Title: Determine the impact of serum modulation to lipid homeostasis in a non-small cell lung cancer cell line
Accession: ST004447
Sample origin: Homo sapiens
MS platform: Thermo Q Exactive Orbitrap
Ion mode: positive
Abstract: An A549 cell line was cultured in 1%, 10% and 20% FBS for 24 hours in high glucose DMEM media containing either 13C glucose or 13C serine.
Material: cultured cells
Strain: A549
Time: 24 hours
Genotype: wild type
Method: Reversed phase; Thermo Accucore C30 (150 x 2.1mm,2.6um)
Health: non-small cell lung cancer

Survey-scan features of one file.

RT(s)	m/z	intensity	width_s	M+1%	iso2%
1543	903.869	2.5e5	8	54	92
1543	907.882	1.3e5	9	-	-
1543	1019.928	1.1e5	29	-	-
1544	865.832	3.8e5	8	36	-
1544	899.856	2.2e5	8	69	97
1544	894.840	1.3e5	7	-	-
1545	912.836	1.3e5	8	85	-
1545	895.843	7.4e5	8	60	56
1545	1063.929	1.2e5	12	-	-
1546	892.833	2.0e5	8	68	-
1548	837.809	2.8e5	8	37	-
1548	839.816	4.9e5	9	51	39
1548	843.829	1.8e5	7	64	-
1548	1277.258	1.2e5	4	102	-
1548	730.649	1.2e5	9	59	-
1549	652.602	2.6e5	8	40	-
1549	1270.215	6.2e5	5	102	41
1549	845.835	2.1e5	8	60	82
1549	866.815	2.0e5	7	54	-
1549	869.826	1.7e5	8	61	49
1549	849.849	1.5e5	8	52	78
1549	644.616	1.2e5	8	-	-
1549	1275.171	1.2e5	7	93	-
1550	836.806	4.4e5	9	-	-
1551	645.557	9.4e5	8	42	12
1551	1268.126	2.6e5	6	103	58
1551	848.846	1.2e5	7	-	-
1551	646.622	1.1e5	6	-	-
1553	649.631	1.2e5	79	-	-
1554	1289.186	1.1e6	7	94	47
1554	1039.926	2.8e5	10	62	75
1554	1294.142	1.8e5	8	114	52
1555	694.650	1.2e5	3	-	-
1555	1034.910	1.2e5	12	-	-
1555	819.821	1.1e5	6	-	-
1555	1017.922	1.3e5	26	67	-
1556	1315.202	7.0e5	6	100	54
1556	813.801	1.7e5	7	70	47
1556	810.790	1.6e5	8	63	-
1556	1322.245	1.8e5	8	104	70
1556	1320.157	1.4e5	6	109	76
1556	973.928	1.1e5	20	-	-
1557	961.889	7.6e5	13	-	-
1557	958.879	2.8e5	15	-	-
1557	687.547	2.1e5	8	54	-
1557	970.919	1.0e5	23	-	-
1558	963.896	6.4e5	15	57	57
1558	704.632	6.0e5	7	54	12
1558	1348.261	3.6e5	6	107	57
1558	971.922	1.5e5	19	52	-
1558	968.912	1.2e5	20	-	-
1558	720.606	1.1e5	7	52	-
1559	962.892	4.7e5	15	-	-
1559	1341.216	2.1e5	7	107	78
1559	966.845	1.0e5	9	-	-
1559	1375.279	1.4e5	8	72	-
1560	1296.230	1.3e5	15	78	-
1561	697.588	4.7e5	15	54	-
1561	1374.277	1.4e5	6	-	-
1562	941.893	6.4e5	12	-	-
1562	1063.935	1.3e5	10	86	-
1562	985.896	1.1e5	18	-	-
1563	943.900	5.7e5	11	68	92
1563	1065.942	1.5e5	10	76	72
1563	969.916	1.4e5	21	-	-
1563	932.863	6.3e5	10	59	62
1563	614.586	4.5e5	8	38	-
1563	947.914	3.3e5	13	59	56
1563	940.829	1.7e5	12	71	86
1564	942.896	4.0e5	12	-	-
1564	730.648	3.4e5	6	59	-
1564	951.926	1.4e5	13	53	-
1564	944.841	1.0e5	12	-	-
1566	723.604	7.5e5	7	50	39
1566	946.910	2.8e5	13	-	-
1566	1367.233	1.1e5	10	111	-
1566	987.903	2.9e5	16	-	-
1566	967.909	2.1e5	19	-	-
1566	739.578	1.6e5	8	55	49
1566	992.921	1.1e5	30	-	-
1567	984.895	1.4e5	17	-	-
1567	993.923	1.2e5	27	-	-
1568	916.820	1.9e5	8	-	-
1568	928.922	1.5e5	9	-	-
1569	921.898	7.9e5	9	54	68
1569	906.848	7.8e5	8	-	-
1569	695.643	2.8e5	14	34	-
1569	908.855	4.8e5	8	-	-
1569	925.911	3.8e5	9	48	63
1569	922.839	1.6e5	9	44	76
1569	991.917	1.5e5	20	-	-
1569	918.827	1.4e5	8	67	97
1570	914.813	2.6e5	9	71	-
1570	929.925	1.7e5	8	54	83
1570	907.851	5.2e5	8	-	-
1570	356.068	1.5e5	559	-	-
1573	885.789	1.2e5	8	-	-
1574	887.856	3.7e5	7	71	-
1574	899.896	2.5e5	8	56	75
1575	883.843	7.7e5	6	57	62
1575	891.870	5.4e5	7	60	95
1575	889.863	4.8e5	7	68	-
1575	895.883	4.1e5	8	51	81
1575	903.910	1.5e5	6	51	76
1575	749.681	1.1e5	13	-	-
1576	749.620	2.0e5	13	51	-
1577	303.143	3.2e5	944	-	-
1578	751.626	1.4e5	13	-	-
1579	1292.205	1.3e5	5	-	-
1580	659.573	2.6e5	8	50	-
1581	1291.200	1.3e5	5	-	-
1581	975.905	1.3e5	12	-	-
1582	977.910	1.3e5	12	64	59
1583	680.633	3.5e5	8	49	22
1583	1060.925	1.6e5	8	79	69
1584	1063.936	4.1e5	8	74	101
1585	774.694	1.0e6	8	43	15
1586	1043.945	1.9e5	11	74	89
1586	949.889	1.7e5	10	74	103
1586	1047.955	1.3e5	8	53	60
1587	775.635	2.4e5	8	55	98
1588	706.649	3.4e5	8	53	49
1592	628.602	2.5e5	7	46	-
1595	923.873	1.1e5	13	77	82
1596	1037.920	3.1e5	9	-	-
1597	1039.929	3.3e5	11	65	68
1597	1034.911	1.1e5	8	90	98
1598	1038.924	2.7e5	9	-	-
1601	867.847	2.4e5	8	64	47
1601	864.837	2.3e5	8	57	-
1601	1067.957	2.3e5	9	73	70
1601	1065.951	2.2e5	9	-	-
1601	248.058	1.2e5	425	-	-
1602	1011.904	1.3e5	9	74	-
1602	1013.913	1.8e5	10	65	92
1605	989.920	8.3e5	10	79	90
1605	680.632	3.6e5	6	44	-
1605	550.629	1.2e5	564	-	-
1606	993.933	5.2e5	12	55	50
1606	986.910	3.7e5	11	78	57
1606	1331.232	2.4e5	7	90	50
1606	696.665	2.0e5	5	-	-
1606	642.618	1.4e5	5	-	-
1606	999.953	1.3e5	25	72	-
1607	1333.321	1.3e5	6	118	-
1608	841.832	1.3e5	8	68	77
1608	668.727	1.2e5	10	-	-
1608	960.894	3.5e5	12	-	-
1608	678.666	2.4e5	9	-	-
1608	677.662	1.9e5	10	-	-
1608	838.821	1.5e5	9	70	-
1608	697.668	1.2e5	9	-	-
1609	975.944	3.2e5	10	60	64
1609	674.653	2.9e5	8	45	93
1609	1293.218	1.9e5	7	100	60
1609	1341.163	1.6e5	7	-	-
1609	1330.269	1.4e5	6	108	79
1609	698.358	1.3e5	48	-	-
1609	680.672	1.5e5	9	-	-
1609	344.225	1.4e5	425	-	-
1609	257.226	1.2e5	9	-	-
1609	243.210	1.2e5	9	-	-
1609	731.548	1.1e5	5	-	-
1610	967.918	7.3e5	10	67	78
1610	628.194	6.0e5	964	-	-
1610	966.914	5.5e5	11	-	-
1610	971.931	5.3e5	9	64	88
1610	961.898	2.4e5	12	-	-
1610	988.942	1.7e5	8	-	-
1610	1302.207	1.2e5	5	89	-
1610	679.669	1.2e5	6	-	-
1610	1029.836	1.1e5	11	89	-
1610	689.562	2.6e5	10	58	-
1610	962.901	2.6e5	12	-	-
1610	1342.167	1.2e5	6	-	-
1610	600.467	1.1e5	477	-	-
1610	595.164	1.1e5	15	-	-
1611	355.069	6.0e5	970	-	-
1611	1345.247	4.2e5	7	107	108
1611	974.941	2.6e5	10	-	-
1611	1093.972	1.6e5	5	67	59
1611	329.211	1.4e5	516	-	-
1611	1332.083	1.2e5	10	-	-
1612	963.904	1.0e6	9	67	89
1612	415.127	2.6e5	857	-	-
1612	1340.163	1.8e5	8	-	-
1612	979.958	1.5e5	10	44	53
1612	512.416	1.4e5	721	-	-
1612	522.204	1.1e5	577	-	-
1613	1015.933	1.8e5	17	-	-
1613	1019.947	1.3e5	24	73	-
1613	1017.941	2.3e5	16	-	-
1613	1016.937	1.9e5	12	-	-
1616	1371.263	1.5e5	6	122	93
1616	1018.943	1.1e5	16	-	-
1617	725.620	1.2e5	7	60	81
1617	1044.956	1.1e5	29	-	-
1619	935.882	1.1e5	13	-	-
1619	936.886	1.1e5	19	-	-
1619	955.950	1.1e5	13	-	-
